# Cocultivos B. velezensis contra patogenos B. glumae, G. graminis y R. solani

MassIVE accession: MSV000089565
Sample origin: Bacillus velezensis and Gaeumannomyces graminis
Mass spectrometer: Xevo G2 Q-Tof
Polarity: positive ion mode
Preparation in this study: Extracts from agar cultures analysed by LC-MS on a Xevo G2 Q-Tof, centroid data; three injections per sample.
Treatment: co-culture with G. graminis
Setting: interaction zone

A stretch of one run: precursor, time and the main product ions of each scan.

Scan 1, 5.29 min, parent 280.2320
67.0559 336
68.0535 72
72.9406 74
77.0416 342
79.0575 214
81.0721 999
82.0632 70
82.0757 99
91.0580 538
93.0725 266
95.0892 554
107.0879 214
109.1034 206
117.0728 202
130.0090 107
153.0760 82
198.0894 87
199.9359 132

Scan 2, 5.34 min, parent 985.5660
287.1555 5
463.2560 5
551.3148 6
639.3613 11
985.5667 999

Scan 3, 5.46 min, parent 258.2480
71.0875 258
72.0481 999
83.0886 172
86.0640 72
90.0617 81
105.0727 79
115.0502 65
120.9612 65
127.0579 70
145.0654 146
145.1064 65
159.0467 135
159.1216 256
167.0590 77
170.1055 114
213.2484 123
230.2555 340
231.2609 174

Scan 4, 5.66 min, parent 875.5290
89.0627 213
103.0601 104
105.0730 999
106.0772 73
121.0686 113
133.0898 236
134.0913 41
147.0841 110
223.1152 41
225.1336 323
226.1378 47
227.1373 45

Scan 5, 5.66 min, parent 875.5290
79.0584 43
89.0632 112
103.0560 73
105.0744 999
106.0794 62
121.0695 120
133.0907 123
147.0852 55
225.1323 293
374.2280 62

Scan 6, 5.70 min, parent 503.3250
102.0501 33
133.0327 71
147.0181 40
147.0413 107
148.0586 34
158.0699 44
172.1145 84
205.0994 117
250.0229 136
269.1599 59
283.0009 37
286.0223 41
286.0516 34
376.1198 33
408.9131 40
410.1965 70
459.3403 54
503.3238 999

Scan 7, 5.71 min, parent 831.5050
89.0632 141
103.0576 52
105.0737 999
106.0758 61
121.0694 89
131.0901 50
133.0900 166
147.0842 87
225.1337 270

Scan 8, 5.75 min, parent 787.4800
89.0636 174
103.0586 54
105.0737 999
106.0770 72
121.0693 102
131.0880 52
133.0916 124
147.0844 186
223.1169 49
225.1337 276
226.1333 55

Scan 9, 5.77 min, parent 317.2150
127.0577 999
128.0657 217
145.0654 208
147.0304 46
170.0578 53
213.1178 40
245.1510 41
276.8936 64

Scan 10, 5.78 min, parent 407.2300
79.0541 94
91.0581 98
93.0722 224
129.0731 114
133.0688 106
133.1029 118
160.0103 110
167.0167 114
171.0974 257
174.1180 98
184.0723 159
185.0604 131
186.0600 102
213.0937 375
241.1068 114
285.1497 163
302.8774 106
363.2032 999

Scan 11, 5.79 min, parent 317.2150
79.0547 53
85.0427 51
105.0360 41
126.0554 47
127.0596 999
128.0639 382
130.0737 41
131.0876 59
145.0668 112
147.1087 41
181.1028 45
193.1042 45
200.0652 78
215.0874 50
275.1716 107

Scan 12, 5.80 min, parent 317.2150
79.0575 44
93.0734 49
103.0576 47
117.0616 103
126.0502 211
127.0388 194
127.0589 999
128.0649 246
145.0719 98
153.0670 47
157.0846 79
172.1220 47
179.0859 45
201.1012 79
207.1264 47
217.0994 114
253.1015 51
258.8871 112

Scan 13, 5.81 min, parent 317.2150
88.0735 58
89.0810 139
91.0620 58
102.0864 70
105.0772 87
117.0707 58
119.0390 70
127.0560 999
129.0724 73
157.1014 66
172.0840 66
179.1494 68
194.9698 83
202.1575 236
204.1245 114
209.1444 63
255.0712 70
278.1498 68

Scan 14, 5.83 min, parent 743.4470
89.0639 154
105.0731 999
106.0773 53
121.0680 78
131.0882 49
133.0901 122
147.0845 107
225.1322 199

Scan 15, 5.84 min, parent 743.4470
89.0638 132
105.0736 999
121.0692 111
131.0892 44
133.0907 61
147.0848 73
225.1335 151

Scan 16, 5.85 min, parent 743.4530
89.0631 143
105.0738 999
106.0757 75
121.0684 102
131.0874 79
133.0907 105
147.0844 90
225.1347 276
226.1370 48

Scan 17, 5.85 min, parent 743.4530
89.0622 112
105.0733 999
106.0766 99
121.0691 95
131.0862 53
133.0887 77
147.0839 68
225.1328 210

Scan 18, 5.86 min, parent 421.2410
91.0613 84
120.9708 69
146.9857 999
221.0620 429
321.1494 382
421.2451 57

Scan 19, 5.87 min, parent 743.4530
89.0633 175
103.0571 49
105.0736 999
106.0752 96
121.0693 84
131.0893 41
133.0900 69
147.0854 64
225.1314 250

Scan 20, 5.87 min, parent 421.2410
146.9870 999
197.0981 43
203.0551 55
221.0626 465
241.1867 42
321.1542 451
421.2366 57

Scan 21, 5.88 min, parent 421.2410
141.0944 82
146.9856 999
186.0593 63
193.0985 48
203.0432 98
221.0604 307
294.2518 50
321.1505 495
322.1534 44
421.2406 377

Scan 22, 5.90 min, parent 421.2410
107.0892 47
120.9680 63
141.0935 116
146.9858 999
147.0540 45
203.0430 42
221.0626 561
222.0691 104
247.0813 67
321.1536 202
322.1566 43
390.0665 57
421.2364 41

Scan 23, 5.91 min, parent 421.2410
83.0533 78
141.0978 64
146.9882 999
161.0701 47
203.0456 51
221.0604 568
242.2168 44
294.2439 54
321.1508 553
342.1932 42
375.2373 73

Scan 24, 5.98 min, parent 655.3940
89.0630 137
105.0734 999
106.0763 69
121.0680 126
131.0894 51
133.0907 62
147.0845 71
225.1339 173

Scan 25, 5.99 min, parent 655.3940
89.0633 120
103.0569 41
105.0737 999
106.0767 47
121.0686 192
131.0897 65
133.0889 101
147.0842 74
225.1322 137

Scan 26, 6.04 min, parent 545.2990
98.0391 35
103.0587 17
111.0454 143
127.0427 85
137.0735 16
141.0535 20
156.0799 31
186.0909 36
199.1004 31
215.0961 37
248.1234 15
349.1718 37
439.2100 15
441.2318 50
442.2411 20
527.2601 20
538.6671 16
545.2971 999

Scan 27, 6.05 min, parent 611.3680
87.0430 57
89.0626 150
105.0735 999
106.0742 69
119.0538 44
121.0691 144
129.0749 45
133.0948 46
147.0858 96
165.0947 41
225.1339 58

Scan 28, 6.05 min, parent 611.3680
89.0639 75
103.0590 110
105.0740 999
106.0762 78
121.0687 189
133.0919 48
147.0859 99
225.1327 116

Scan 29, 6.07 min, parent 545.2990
95.0525 84
107.0905 37
111.0451 48
127.0397 193
142.0704 62
145.1102 48
151.0588 38
156.0803 113
172.8475 41
199.1064 49
215.0930 82
231.1606 45
349.1707 52
349.2226 82
365.1803 94
390.2048 39
426.1879 44
545.3004 999

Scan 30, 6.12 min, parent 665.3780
136.0687 106
148.1254 99
160.9054 94
203.0576 209
324.9955 92
403.1729 82
441.3165 479
442.3235 89
444.3185 139
479.9930 188
485.3004 362
486.3341 119
546.5032 94
551.3555 85
621.3788 194
622.3959 306
663.4407 122
665.3803 999

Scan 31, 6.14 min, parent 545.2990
95.0491 26
98.0353 45
111.0468 112
112.0531 31
127.0408 107
137.0740 20
155.0722 17
156.0803 45
186.0928 56
199.0991 59
215.0924 33
243.1211 19
349.1688 36
349.2504 14
439.2227 14
440.2231 15
441.2325 29
545.2981 999

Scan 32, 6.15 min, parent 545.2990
83.0123 11
95.0481 18
98.0384 38
111.0457 163
112.0515 18
125.0633 11
127.0398 121
142.0598 13
156.0803 67
171.0715 15
186.0926 28
199.0981 37
215.0933 45
281.0381 9
308.1303 10
349.1682 32
441.2347 31
545.2999 999

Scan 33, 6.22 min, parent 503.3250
91.0534 58
104.0765 58
112.0528 110
120.0937 61
127.0438 52
135.1223 49
143.0651 61
202.1267 52
268.1494 134
269.1484 58
381.1782 55
409.2355 67
459.3274 999
460.3358 256
461.3432 74
464.0836 51
485.3144 64
503.3210 707

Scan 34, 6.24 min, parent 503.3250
107.0877 47
131.0491 38
155.0724 30
159.0609 33
195.1214 51
216.0676 58
223.0592 40
301.1413 43
354.2644 65
398.2119 53
399.1977 41
407.7847 39
459.3315 748
459.3786 68
460.3416 114
486.3074 37
493.6792 38
503.3232 999

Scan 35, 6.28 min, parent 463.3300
91.0575 492
93.0752 376
105.0757 594
107.0890 440
119.0888 579
128.0652 269
131.0897 466
133.1065 331
142.0832 320
143.0895 505
145.1050 999
155.0906 290
157.1045 416
159.1223 397
169.1055 375
183.1238 422
185.1364 494
235.1549 287

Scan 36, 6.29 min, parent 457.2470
83.0218 340
95.0546 318
98.0359 908
105.0762 579
112.0474 386
132.0459 318
166.0928 374
169.9744 352
170.0424 999
173.0268 556
179.0904 318
188.0611 306
222.0994 613
261.1020 953
337.1159 374
352.1797 306
353.1773 329
452.2034 568

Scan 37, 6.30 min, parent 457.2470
107.0829 308
122.0646 192
144.0852 179
197.0130 179
234.1038 359
246.9735 199
249.1078 282
261.1107 320
263.1120 999
291.1400 205
306.0048 192
312.2856 288
324.1463 314
324.1788 179
337.1545 641
364.0999 250
390.0787 211
401.9680 269

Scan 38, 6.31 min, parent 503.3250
83.0160 112
105.0750 195
121.1040 71
126.0952 56
211.0680 58
229.1361 116
237.0926 60
241.0515 56
312.2449 58
362.1147 123
391.0935 123
396.1266 168
417.9839 87
459.2426 64
459.3222 299
468.0597 69
485.3158 118
503.3187 999

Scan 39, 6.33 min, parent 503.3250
114.0941 44
121.0346 50
146.0437 48
230.1129 51
253.1405 46
254.9976 63
259.1616 60
283.1304 96
298.0210 67
300.1326 63
308.2451 97
326.0507 46
374.2924 87
381.2049 58
441.3166 48
442.1565 46
443.0920 56
503.3274 999

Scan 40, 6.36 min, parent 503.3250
134.0360 35
147.0846 27
153.0630 63
154.0592 21
172.1232 24
173.0560 23
183.1159 19
251.0174 20
267.1494 32
299.1269 20
347.2829 21
376.0659 28
380.2564 30
381.1472 127
459.3512 20
461.3420 20
485.3011 25
503.3252 999

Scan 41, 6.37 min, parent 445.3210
81.0743 429
93.0739 462
105.0742 999
119.0899 927
121.1025 437
129.0742 395
131.0883 385
133.1039 446
142.0834 367
145.1063 697
147.1211 410
157.1041 527
169.1066 547
183.1292 437
184.1286 430
185.1389 382
193.1109 427
197.1376 632

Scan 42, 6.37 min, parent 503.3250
105.0723 45
115.0666 45
141.0677 30
141.9815 48
166.1310 32
191.0900 54
205.0553 59
228.1239 35
237.8253 36
246.0970 84
269.1498 37
302.1585 37
376.0593 45
387.8027 34
390.0740 115
435.2293 94
442.1613 32
503.3214 999

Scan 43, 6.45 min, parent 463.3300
91.0586 629
93.0733 396
105.0733 999
107.0907 264
109.1063 262
119.0895 461
129.0756 300
131.0895 504
133.1056 387
143.0888 362
145.1058 525
155.0910 443
159.1199 477
169.1011 390
171.1204 269
183.1239 546
185.1391 363
209.1363 301

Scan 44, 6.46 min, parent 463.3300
91.0579 999
93.0723 891
95.0891 393
105.0733 798
107.0891 376
119.0900 572
131.0900 462
133.1058 640
143.0905 630
145.1061 848
157.1036 427
159.1202 599
169.1058 419
171.1226 578
183.1211 794
185.1330 427
195.1273 415
223.1557 392

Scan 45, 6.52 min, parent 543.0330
109.0557 129
209.1275 133
286.9199 181
327.9034 192
356.0281 236
379.1821 387
412.0067 999
412.9638 147
412.9972 199
414.0086 258
431.2801 144
439.9930 277
442.0108 446
456.0168 314
457.0169 214
458.0018 210
482.0230 214
484.0315 564

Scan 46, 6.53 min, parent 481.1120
251.9579 42
252.9606 53
291.9751 77
292.9807 289
293.9876 110
305.9911 184
306.9909 51
334.0197 46
376.0685 999
377.0706 162
378.0673 99

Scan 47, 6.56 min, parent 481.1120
252.9592 78
291.9758 78
292.9807 301
293.9862 98
305.9881 210
320.0050 70
334.0205 75
376.0693 999
377.0706 129
378.0654 94

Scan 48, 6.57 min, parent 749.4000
91.0567 45
93.0732 53
301.0591 117
303.0754 999
304.0774 100
469.3199 85
749.4055 112

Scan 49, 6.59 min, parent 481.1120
222.9492 57
252.9614 79
291.9715 88
292.9812 315
293.9839 122
294.9813 71
305.9877 168
320.0054 64
334.0218 63
376.0689 999
377.0724 159
378.0662 127

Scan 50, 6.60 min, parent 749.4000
91.0581 57
105.0707 55
301.0630 95
303.0762 999
304.0807 90
469.3193 93
749.4019 120

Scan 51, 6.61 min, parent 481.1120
291.9745 64
292.9818 283
293.9853 162
305.9890 155
334.0180 58
376.0685 999
377.0710 143
378.0641 51
379.0657 50
394.0739 47

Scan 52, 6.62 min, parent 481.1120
292.9802 302
293.9788 128
294.9782 58
305.9919 159
334.0175 47
376.0681 999
377.0721 179
378.0674 57
394.0817 42

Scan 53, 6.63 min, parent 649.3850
119.0879 13
131.0919 18
139.0760 12
147.1291 11
169.1037 13
183.1194 11
201.0441 19
203.0571 226
204.0629 17
425.3293 27
469.3170 156
470.3210 56
471.3278 97
472.3045 10
472.3363 36
605.3918 109
606.3921 21
649.3812 999

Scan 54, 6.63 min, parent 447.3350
91.0585 680
93.0748 789
95.0902 535
105.0727 869
107.0905 674
119.0892 529
131.0894 601
133.1051 528
135.1214 378
143.0898 671
145.1058 999
147.1212 670
157.1055 300
159.1209 505
169.1080 352
171.1229 509
185.1369 348
195.1213 295

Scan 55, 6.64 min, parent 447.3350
91.0576 454
93.0733 544
95.0883 500
105.0738 845
107.0887 352
119.0899 741
131.0884 737
133.1047 669
143.0899 526
145.1054 999
147.1193 389
155.0898 367
157.1038 632
159.1231 437
169.1058 419
171.1205 639
183.1213 364
197.1368 509

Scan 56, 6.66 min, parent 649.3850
93.0767 14
95.0879 24
105.0739 36
119.0898 17
131.0872 40
143.0905 15
157.1055 18
159.1280 22
201.0385 34
201.0517 18
203.0578 261
469.3161 148
470.3107 43
471.3362 76
472.3314 17
605.3943 59
606.3912 38
649.3820 999

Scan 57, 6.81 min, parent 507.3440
110.1088 10
112.0558 10
127.0387 21
138.0961 8
140.0758 12
142.0567 14
142.0720 12
155.0726 17
171.0681 31
200.1010 8
243.1342 10
333.1938 10
343.8238 12
381.2042 27
421.2267 119
422.2312 16
435.2434 16
507.3375 999

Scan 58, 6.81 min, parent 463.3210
81.0739 446
91.0579 801
93.0738 546
95.0887 487
105.0755 999
117.0723 634
119.0875 414
131.0911 412
142.0823 555
143.0922 718
145.1054 500
147.1217 528
159.1206 561
169.1063 614
183.1219 870
185.1372 550
197.1389 406
213.1726 454

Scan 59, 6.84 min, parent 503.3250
89.0668 76
121.0686 118
156.0949 72
180.9385 72
327.0721 68
368.1352 144
369.1124 153
370.1396 107
386.2857 90
387.1982 68
387.3027 151
389.2673 100
409.7909 70
425.8030 109
441.0336 94
459.3314 999
460.3457 201
467.0471 83

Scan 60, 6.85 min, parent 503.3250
107.0492 47
189.0536 45
241.2113 59
259.1255 44
374.0947 43
386.2982 74
441.3327 45
442.3255 45
459.3326 999
460.3329 256
